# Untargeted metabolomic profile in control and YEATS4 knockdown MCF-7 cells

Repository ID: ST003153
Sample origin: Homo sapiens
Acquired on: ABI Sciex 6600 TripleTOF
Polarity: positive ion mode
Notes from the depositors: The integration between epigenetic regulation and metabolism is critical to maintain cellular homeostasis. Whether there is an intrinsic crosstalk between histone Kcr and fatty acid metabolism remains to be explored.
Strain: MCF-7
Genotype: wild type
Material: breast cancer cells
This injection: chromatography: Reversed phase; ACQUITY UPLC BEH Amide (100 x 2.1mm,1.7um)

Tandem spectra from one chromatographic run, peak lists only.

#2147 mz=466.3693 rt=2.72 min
peak(44.0488, 4);
peak(60.0862, 4);
peak(86.0966, 20);
peak(97.1022, 8);
peak(104.1112, 100);
peak(111.1229, 8);
peak(125.0022, 12);
peak(136.0627, 8);
peak(166.0690, 12);
peak(181.0305, 16);
peak(184.0839, 20);
peak(240.1042, 40);
peak(294.3196, 16);
peak(312.3347, 8)

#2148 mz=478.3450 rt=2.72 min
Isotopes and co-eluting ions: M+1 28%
peak(43.9351, 6);
peak(79.9460, 6);
peak(84.0911, 6);
peak(86.0953, 6);
peak(104.1069, 24);
peak(111.1110, 6);
peak(125.0038, 6);
peak(136.0676, 12);
peak(181.0324, 12);
peak(240.1085, 18);
peak(375.7547, 12);
peak(419.2644, 12);
peak(466.3431, 100);
peak(478.3465, 87)

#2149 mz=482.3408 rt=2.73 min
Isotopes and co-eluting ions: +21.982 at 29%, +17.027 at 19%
peak(86.0953, 6);
peak(184.0800, 100);
peak(292.1801, 6);
peak(308.7709, 6);
peak(341.3142, 14);
peak(478.3527, 6)

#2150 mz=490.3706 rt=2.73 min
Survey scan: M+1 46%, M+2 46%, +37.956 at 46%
peak(60.0808, 18);
peak(85.0306, 18);
peak(95.1086, 9);
peak(170.0424, 9);
peak(184.0858, 27);
peak(192.1736, 9);
peak(196.8699, 18);
peak(249.1799, 9);
peak(257.2551, 9);
peak(263.0238, 9);
peak(290.2806, 18);
peak(341.3116, 18);
peak(482.3816, 18);
peak(490.3749, 100)

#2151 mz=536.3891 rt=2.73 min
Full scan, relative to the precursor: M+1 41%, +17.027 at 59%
peak(82.9467, 7);
peak(104.1112, 38);
peak(147.0717, 15);
peak(149.0519, 7);
peak(184.0743, 100);
peak(221.0952, 11);
peak(223.0764, 11);
peak(281.0623, 67);
peak(326.9801, 15);
peak(341.0365, 11);
peak(415.0564, 21);
peak(490.3656, 15);
peak(503.1325, 11);
peak(518.3807, 11)

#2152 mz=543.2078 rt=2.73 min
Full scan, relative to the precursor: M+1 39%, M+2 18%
peak(136.0659, 100);
peak(184.0839, 8);
peak(276.0965, 8);
peak(390.1347, 18);
peak(408.1451, 62);
peak(536.3989, 8);
peak(543.2003, 6)

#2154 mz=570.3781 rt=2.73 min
peak(104.1112, 28);
peak(136.0676, 16);
peak(184.0839, 100);
peak(552.3607, 10);
peak(568.3689, 13);
peak(570.3709, 54)

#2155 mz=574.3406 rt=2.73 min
peak(104.1112, 28);
peak(105.1102, 7);
peak(122.9430, 7);
peak(124.1379, 7);
peak(136.0676, 21);
peak(150.8883, 7);
peak(182.1346, 7);
peak(184.0820, 21);
peak(197.2467, 7);
peak(217.0888, 7);
peak(230.0762, 7);
peak(262.0629, 100);
peak(557.1073, 14);
peak(570.3877, 14)

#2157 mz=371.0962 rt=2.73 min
peak(112.0552, 11);
peak(136.0676, 100)

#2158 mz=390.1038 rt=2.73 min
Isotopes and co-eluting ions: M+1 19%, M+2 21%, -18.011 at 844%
peak(136.0659, 100)

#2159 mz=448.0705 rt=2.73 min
peak(93.1290, 25);
peak(104.9561, 25);
peak(123.0864, 25);
peak(129.8581, 25);
peak(136.0692, 100);
peak(149.0279, 50);
peak(154.0186, 25);
peak(179.0392, 25);
peak(202.1361, 25);
peak(235.2423, 25);
peak(246.9576, 25);
peak(274.2502, 25);
peak(315.0903, 25);
peak(339.2714, 50)

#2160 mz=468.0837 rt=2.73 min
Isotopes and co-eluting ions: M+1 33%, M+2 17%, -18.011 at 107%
peak(86.0979, 5);
peak(104.1127, 5);
peak(136.0643, 100);
peak(184.0896, 5);
peak(372.0968, 5)

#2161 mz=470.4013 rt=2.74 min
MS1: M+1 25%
peak(81.8801, 13);
peak(85.0371, 13);
peak(136.0659, 38);
peak(138.1080, 13);
peak(145.0471, 25);
peak(149.1978, 13);
peak(181.8237, 13);
peak(239.1708, 13);
peak(327.3004, 13);
peak(337.3688, 13);
peak(367.9875, 13);
peak(369.4448, 13);
peak(468.3604, 25);
peak(470.4035, 100)

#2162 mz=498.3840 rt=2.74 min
peak(86.0992, 8);
peak(184.0800, 100);
peak(185.0844, 30);
peak(186.0799, 36);
peak(324.7451, 8);
peak(470.3852, 8);
peak(480.3619, 8)

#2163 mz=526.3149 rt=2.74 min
peak(60.0830, 5);
peak(67.0532, 5);
peak(79.0563, 5);
peak(81.0733, 5);
peak(86.0953, 8);
peak(93.0707, 5);
peak(104.1112, 68);
peak(105.1117, 22);
peak(184.0762, 100);
peak(185.0825, 60);
peak(186.0857, 38);
peak(385.2865, 100);
peak(506.3910, 8);
peak(508.3822, 23)

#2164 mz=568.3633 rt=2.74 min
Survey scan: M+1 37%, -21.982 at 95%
peak(86.0979, 7);
peak(104.1084, 63);
peak(136.0676, 6);
peak(184.0820, 100);
peak(385.2948, 4);
peak(508.3917, 4);
peak(526.3948, 7);
peak(550.3543, 16)

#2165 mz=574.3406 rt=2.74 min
peak(104.1098, 17);
peak(136.0676, 48);
peak(137.0694, 17);
peak(149.9110, 6);
peak(184.0781, 57);
peak(262.0606, 100);
peak(263.0557, 11);
peak(264.0573, 11);
peak(313.2818, 11);
peak(402.0918, 11);
peak(457.2618, 11);
peak(516.3221, 28);
peak(556.4109, 11);
peak(568.3790, 11)

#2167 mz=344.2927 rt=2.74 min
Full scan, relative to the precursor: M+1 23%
peak(60.0819, 5);
peak(85.0319, 100);
peak(285.2195, 5);
peak(344.2935, 10)

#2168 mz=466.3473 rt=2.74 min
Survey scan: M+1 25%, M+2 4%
peak(44.0507, 2);
peak(60.0819, 2);
peak(85.0293, 3);
peak(86.0992, 7);
peak(104.1112, 26);
peak(124.9990, 2);
peak(166.0726, 2);
peak(181.0343, 5);
peak(184.0800, 5);
peak(240.1084, 6);
peak(294.3244, 3);
peak(312.3372, 2);
peak(344.2883, 2);
peak(466.3521, 100)

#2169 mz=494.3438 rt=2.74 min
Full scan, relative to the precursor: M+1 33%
peak(184.0800, 100)

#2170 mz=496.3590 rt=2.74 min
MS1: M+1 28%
peak(184.0800, 100)

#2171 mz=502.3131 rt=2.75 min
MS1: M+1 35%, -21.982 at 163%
peak(44.0497, 5);
peak(67.0544, 5);
peak(79.0538, 8);
peak(95.0908, 8);
peak(119.0904, 8);
peak(123.0832, 8);
peak(131.0861, 10);
peak(135.1217, 8);
peak(184.0781, 90);
peak(203.1864, 19);
peak(216.0690, 8);
peak(269.2298, 8);
peak(339.3023, 10);
peak(361.2865, 100)

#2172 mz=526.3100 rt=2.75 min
peak(60.0808, 6);
peak(67.0555, 6);
peak(79.0563, 6);
peak(86.1005, 6);
peak(104.1069, 77);
peak(105.1131, 26);
peak(136.0659, 9);
peak(184.0819, 100);
peak(185.0824, 41);
peak(186.0837, 26);
peak(258.1191, 9);
peak(361.2892, 12);
peak(385.2947, 40);
peak(508.3915, 20)

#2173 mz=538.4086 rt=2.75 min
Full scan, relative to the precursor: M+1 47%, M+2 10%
peak(86.0979, 5);
peak(104.1083, 97);
peak(106.1183, 5);
peak(125.0006, 8);
peak(136.0643, 5);
peak(147.0648, 5);
peak(184.0781, 97);
peak(223.0701, 8);
peak(281.0622, 14);
peak(385.2836, 8);
peak(417.0572, 8);
peak(520.4048, 26);
peak(526.4011, 14);
peak(538.4023, 100)

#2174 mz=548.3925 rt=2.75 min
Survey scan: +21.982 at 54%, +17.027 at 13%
peak(86.0992, 6);
peak(104.1098, 43);
peak(184.0781, 100);
peak(227.1862, 6);
peak(258.1191, 6);
peak(284.1121, 6);
peak(505.2561, 6);
peak(520.4016, 6);
peak(530.3779, 15);
peak(538.4121, 19);
peak(548.3876, 70)

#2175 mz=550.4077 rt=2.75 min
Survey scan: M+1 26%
peak(86.0965, 5);
peak(104.1098, 69);
peak(184.0819, 61);
peak(532.3962, 10);
peak(548.3876, 4);
peak(550.4102, 100)

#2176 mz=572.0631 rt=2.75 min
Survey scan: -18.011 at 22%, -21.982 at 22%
peak(104.1083, 17);
peak(136.0659, 100);
peak(137.0760, 7);
peak(184.0762, 40);
peak(262.0605, 41);
peak(382.9699, 7);
peak(513.3182, 7);
peak(532.3994, 7);
peak(550.4036, 60);
peak(554.3805, 7);
peak(572.0602, 43)

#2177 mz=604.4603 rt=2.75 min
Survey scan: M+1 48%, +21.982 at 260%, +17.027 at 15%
peak(44.0087, 6);
peak(67.9388, 6);
peak(104.1098, 23);
peak(136.0692, 6);
peak(184.0838, 28);
peak(185.9610, 6);
peak(239.2751, 6);
peak(254.8331, 6);
peak(258.1214, 6);
peak(421.3705, 11);
peak(546.3819, 11);
peak(572.3863, 11);
peak(586.4317, 17);
peak(604.4559, 100)

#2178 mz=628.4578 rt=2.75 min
peak(78.9564, 3);
peak(91.9123, 3);
peak(96.9845, 3);
peak(104.1098, 37);
peak(126.1392, 3);
peak(145.0149, 3);
peak(184.0800, 44);
peak(266.1006, 6);
peak(338.7201, 6);
peak(344.0797, 6);
peak(362.1017, 15);
peak(604.4559, 6);
peak(610.4482, 12);
peak(628.4545, 100)

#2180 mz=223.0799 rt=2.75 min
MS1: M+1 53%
peak(74.9658, 33);
peak(94.1216, 33);
peak(115.0488, 33);
peak(126.0887, 33);
peak(139.0692, 33);
peak(140.8615, 29);
peak(149.0227, 100);
peak(153.0486, 33);
peak(162.9272, 33);
peak(183.8017, 33);
peak(188.8024, 33);
peak(193.9799, 33);
peak(203.9102, 33);
peak(207.0407, 33)

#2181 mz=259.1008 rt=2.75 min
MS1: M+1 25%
peak(55.0179, 12);
peak(96.0470, 31);
peak(98.0615, 25);
peak(110.0676, 12);
peak(112.0522, 12);
peak(113.0556, 18);
peak(130.0535, 25);
peak(139.0542, 100);
peak(161.0777, 18);
peak(162.0602, 18);
peak(169.0652, 31);
peak(177.0683, 25);
peak(181.0645, 18);
peak(193.0708, 18)

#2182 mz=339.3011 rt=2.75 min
peak(55.9737, 50);
peak(57.0333, 50);
peak(67.0555, 50);
peak(68.9013, 50);
peak(69.0706, 100);
peak(83.0952, 50);
peak(97.1035, 50);
peak(109.1054, 100);
peak(117.9505, 50);
peak(128.8639, 50);
peak(135.0857, 50);
peak(136.0659, 50);
peak(139.0493, 100);
peak(169.0597, 100)

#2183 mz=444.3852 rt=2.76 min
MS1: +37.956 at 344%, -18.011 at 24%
peak(85.0293, 100);
peak(98.9150, 9);
peak(110.8771, 9);
peak(163.1587, 9);
peak(185.1226, 18);
peak(186.8456, 9);
peak(198.1042, 9);
peak(283.1890, 9);
peak(324.3298, 9);
peak(345.1650, 9);
peak(367.2949, 9);
peak(396.8307, 9);
peak(417.5022, 9);
peak(427.2965, 9)

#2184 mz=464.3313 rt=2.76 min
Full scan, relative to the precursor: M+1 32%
peak(44.0497, 50);
peak(50.9282, 25);
peak(60.0819, 25);
peak(84.0704, 25);
peak(85.0267, 25);
peak(86.8676, 25);
peak(112.8973, 25);
peak(184.0762, 50);
peak(292.3146, 100);
peak(310.3236, 75);
peak(343.0299, 50);
peak(367.2868, 50);
peak(431.1135, 50);
peak(444.4009, 75)

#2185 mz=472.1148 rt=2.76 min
peak(44.9412, 33);
peak(89.0397, 33);
peak(110.0204, 33);
peak(116.8405, 33);
peak(123.0583, 33);
peak(125.0367, 33);
peak(133.0663, 33);
peak(142.0349, 67);
peak(155.0336, 100);
peak(213.0409, 67);
peak(258.0649, 67);
peak(369.0828, 100);
peak(446.3168, 67);
peak(464.3542, 67)

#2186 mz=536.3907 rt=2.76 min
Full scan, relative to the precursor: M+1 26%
peak(104.1112, 71);
peak(147.0699, 13);
peak(184.0781, 100);
peak(221.0930, 6);
peak(281.0598, 41);
peak(326.9800, 6);
peak(395.3763, 6);
peak(415.0620, 12);
peak(459.3075, 6);
peak(503.1292, 6);
peak(518.3806, 15);
peak(536.3987, 75)

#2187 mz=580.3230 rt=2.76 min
peak(104.1083, 60);
peak(114.0740, 12);
peak(136.0626, 12);
peak(184.0800, 100);
peak(185.0824, 24);
peak(213.1476, 12);
peak(213.8992, 12);
peak(231.0856, 12);
peak(240.1128, 24);
peak(242.0264, 12);
peak(281.0551, 36);
peak(503.1197, 36);
peak(536.3954, 67);
peak(562.4672, 24)

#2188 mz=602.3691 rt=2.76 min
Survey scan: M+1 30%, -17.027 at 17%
peak(43.0703, 4);
peak(86.0992, 9);
peak(104.1083, 45);
peak(138.1030, 4);
peak(182.1782, 4);
peak(184.0800, 22);
peak(185.0862, 4);
peak(203.0121, 4);
peak(234.2001, 4);
peak(262.0628, 45);
peak(544.3635, 9);
peak(580.4640, 13);
peak(584.4527, 9);
peak(602.3777, 100)

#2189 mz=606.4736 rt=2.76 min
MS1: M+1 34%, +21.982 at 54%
peak(104.1083, 57);
peak(136.0659, 4);
peak(174.8814, 4);
peak(184.0781, 36);
peak(262.0605, 4);
peak(332.6794, 4);
peak(337.1080, 4);
peak(347.2884, 4);
peak(364.1718, 4);
peak(504.0091, 4);
peak(546.3721, 7);
peak(588.4516, 21);
peak(602.3846, 11);
peak(606.4685, 100)

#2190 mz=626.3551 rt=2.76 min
peak(60.0830, 9);
peak(86.1005, 6);
peak(88.0624, 6);
peak(104.1083, 100);
peak(105.1131, 6);
peak(184.0800, 93);
peak(344.0875, 6);
peak(362.0963, 23);
peak(443.3734, 6);
peak(519.0527, 6);
peak(588.4721, 9);
peak(606.4824, 15);
peak(608.4360, 29)

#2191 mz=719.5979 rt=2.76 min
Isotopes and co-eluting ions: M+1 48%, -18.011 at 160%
peak(86.0979, 5);
peak(129.1464, 5);
peak(184.0781, 100);
peak(340.0742, 10);
peak(342.0623, 10);
peak(343.0247, 10);
peak(345.0188, 19);
peak(362.0990, 10);
peak(397.0407, 10);
peak(400.0343, 10);
peak(478.5800, 10);
peak(608.4360, 10);
peak(626.4479, 64);
peak(719.6001, 40)

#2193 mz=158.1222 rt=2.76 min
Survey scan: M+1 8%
peak(41.0390, 20);
peak(44.9271, 17);
peak(45.0402, 17);
peak(45.9407, 17);
peak(47.0012, 17);
peak(52.0445, 17);
peak(54.0351, 17);
peak(69.0017, 20);
peak(77.0487, 20);
peak(86.1005, 40);
peak(103.0585, 20);
peak(128.0548, 20);
peak(130.0713, 100);
peak(139.9606, 40)

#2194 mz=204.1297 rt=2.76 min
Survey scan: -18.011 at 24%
peak(44.0507, 5);
peak(69.0706, 13);
peak(86.0992, 100);
peak(158.1252, 4)

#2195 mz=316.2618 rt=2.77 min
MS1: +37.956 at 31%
peak(60.0852, 20);
peak(82.9442, 40);
peak(85.0293, 100);
peak(86.0979, 60);
peak(102.9558, 20);
peak(130.0152, 20);
peak(131.0733, 40);
peak(144.1059, 20);
peak(157.0737, 20);
peak(157.9609, 20);
peak(158.0828, 20);
peak(167.2047, 20);
peak(256.1069, 40);
peak(316.2589, 40)

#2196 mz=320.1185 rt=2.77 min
peak(85.0125, 25);
peak(86.0106, 25);
peak(123.1004, 25);
peak(130.0729, 25);
peak(132.0825, 50);
peak(143.0299, 100);
peak(158.0881, 50);
peak(174.0406, 75);
peak(174.2150, 25);
peak(189.0363, 50);
peak(192.1055, 25);
peak(215.8379, 25);
peak(239.3013, 25);
peak(241.2685, 25)

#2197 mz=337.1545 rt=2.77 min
peak(78.9876, 11);
peak(88.9125, 11);
peak(95.0867, 11);
peak(109.0703, 11);
peak(126.0903, 11);
peak(132.0776, 11);
peak(136.0693, 22);
peak(147.1160, 11);
peak(154.0884, 44);
peak(182.0891, 100);
peak(183.0690, 11);
peak(185.0328, 11);
peak(195.2524, 11);
peak(233.0510, 11)

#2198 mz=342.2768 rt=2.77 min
peak(60.0808, 13);
peak(85.0319, 100);
peak(95.0895, 6);
peak(163.1516, 8);
peak(342.2809, 10)

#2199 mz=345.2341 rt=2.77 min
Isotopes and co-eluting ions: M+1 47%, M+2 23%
peak(67.0728, 33);
peak(72.0811, 67);
peak(81.0696, 33);
peak(85.0332, 100);
peak(140.1270, 33);
peak(144.1076, 33);
peak(158.2012, 33);
peak(192.0256, 33);
peak(210.1973, 100);
peak(226.2171, 33);
peak(229.0840, 33);
peak(236.2112, 33);
peak(243.8403, 33);
peak(328.0892, 67)

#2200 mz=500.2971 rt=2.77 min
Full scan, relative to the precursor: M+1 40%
peak(67.0544, 20);
peak(81.0721, 20);
peak(96.9029, 20);
peak(97.0579, 20);
peak(109.1099, 20);
peak(117.0792, 20);
peak(119.0904, 40);
peak(129.0618, 20);
peak(130.0328, 20);
peak(136.0611, 20);
peak(145.1013, 20);
peak(183.1831, 20);
peak(184.0706, 20);
peak(359.2727, 100)

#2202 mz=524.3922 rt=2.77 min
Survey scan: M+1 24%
peak(104.1098, 68);
peak(184.0801, 100);
peak(506.3816, 12);
peak(524.3913, 90)

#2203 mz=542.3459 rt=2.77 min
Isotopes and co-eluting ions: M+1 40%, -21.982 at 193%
peak(104.1084, 14);
peak(184.0801, 50);
peak(506.3753, 14);
peak(524.3913, 100)

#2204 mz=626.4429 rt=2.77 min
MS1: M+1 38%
peak(42.9164, 3);
peak(80.9431, 3);
peak(86.0979, 3);
peak(104.1084, 47);
peak(125.0101, 3);
peak(184.0820, 49);
peak(266.1076, 5);
peak(344.0877, 8);
peak(361.1024, 5);
peak(362.0912, 15);
peak(369.0371, 5);
peak(542.3393, 5);
peak(608.4363, 18);
peak(626.4342, 100)

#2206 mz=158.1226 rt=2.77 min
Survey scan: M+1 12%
peak(41.9879, 17);
peak(42.9265, 17);
peak(44.0488, 17);
peak(45.0704, 17);
peak(49.9183, 17);
peak(51.0436, 20);
peak(70.0670, 20);
peak(77.0376, 20);
peak(81.0746, 40);
peak(90.0584, 20);
peak(103.0600, 20);
peak(128.0627, 20);
peak(130.0713, 100);
peak(131.0701, 20)

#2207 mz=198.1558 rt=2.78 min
peak(44.0526, 14);
peak(54.9877, 14);
peak(68.0930, 12);
peak(69.0718, 28);
peak(71.0859, 12);
peak(72.0835, 14);
peak(74.9342, 100);
peak(76.1005, 12);
peak(97.0648, 14);
peak(98.9822, 28);
peak(123.1472, 14);
peak(125.0195, 14);
peak(163.0511, 14);
peak(181.0646, 14)

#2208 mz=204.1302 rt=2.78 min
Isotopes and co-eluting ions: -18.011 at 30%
peak(44.0498, 5);
peak(45.0336, 6);
peak(69.0718, 8);
peak(86.0979, 100)

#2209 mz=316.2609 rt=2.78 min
peak(58.0674, 5);
peak(60.0808, 11);
peak(81.0708, 5);
peak(85.0306, 100);
peak(86.1018, 11);
peak(155.1492, 5);
peak(256.1046, 5);
peak(257.1808, 5)

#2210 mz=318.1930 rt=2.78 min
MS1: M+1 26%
peak(69.0718, 33);
peak(81.0189, 33);
peak(85.0345, 67);
peak(86.1005, 33);
peak(102.0395, 33);
peak(130.0681, 67);
peak(131.1345, 33);
peak(132.0857, 100);
peak(144.0924, 67);
peak(159.0987, 100);
peak(170.0626, 67);
peak(188.0772, 67);
peak(282.2935, 100);
peak(316.2540, 67)

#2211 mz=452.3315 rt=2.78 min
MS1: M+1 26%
peak(60.0841, 2);
peak(69.0718, 2);
peak(86.0979, 8);
peak(98.9878, 4);
peak(104.1084, 30);
peak(125.0007, 8);
peak(136.0660, 4);
peak(166.0672, 4);
peak(181.0306, 10);
peak(184.0820, 13);
peak(240.1086, 12);
peak(280.3042, 4);
peak(304.0257, 4);
peak(452.3377, 100)

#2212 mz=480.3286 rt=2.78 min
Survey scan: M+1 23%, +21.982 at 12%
peak(184.0801, 5);
peak(339.3025, 100)

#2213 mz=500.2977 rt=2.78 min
peak(81.0708, 5);
peak(339.3051, 100);
peak(359.2727, 13);
peak(480.3590, 15)
